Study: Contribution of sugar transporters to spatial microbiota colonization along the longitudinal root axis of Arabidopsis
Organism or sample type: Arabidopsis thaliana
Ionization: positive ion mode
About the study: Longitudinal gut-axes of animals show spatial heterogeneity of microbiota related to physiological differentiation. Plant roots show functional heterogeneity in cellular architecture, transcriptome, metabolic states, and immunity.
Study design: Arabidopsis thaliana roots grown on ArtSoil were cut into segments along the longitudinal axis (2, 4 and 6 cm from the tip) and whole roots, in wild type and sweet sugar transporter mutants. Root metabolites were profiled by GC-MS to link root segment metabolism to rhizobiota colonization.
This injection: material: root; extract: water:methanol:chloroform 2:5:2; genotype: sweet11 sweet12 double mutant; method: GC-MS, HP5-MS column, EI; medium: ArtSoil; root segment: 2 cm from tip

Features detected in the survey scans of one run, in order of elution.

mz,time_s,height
89.0,307,1.0e4
160.0,307,4.0e3
144.0,307,2.6e3
161.0,307,2.0e3
103.0,307,1.2e4
119.0,307,9.6e3
102.0,307,6.6e3
91.0,307,1.2e4
136.0,307,1.1e4
96.5,307,1.1e4
87.0,307,9.1e3
139.0,307,8.5e3
109.0,307,7.6e3
61.0,307,7.4e3
105.0,307,6.5e3
123.0,307,6.2e3
116.0,307,4.8e3
104.0,307,4.3e3
120.0,307,4.1e3
159.0,307,3.9e3
90.0,307,3.2e3
113.0,307,4.1e3
114.0,307,2.9e3
129.0,307,2.7e3
68.0,307,2.3e3
124.9,307,2.2e3
158.0,307,2.2e3
165.0,307,1.8e3
99.0,308,8.1e3
71.0,308,8.0e3
141.0,308,7.9e3
85.0,308,3.3e3
142.0,308,1.7e3
237.0,308,4.2e3
142.0,310,1.4e3
96.0,312,3.6e3
236.0,312,1.8e3
221.1,312,1.0e4
235.1,312,6.1e3
157.0,312,2.6e3
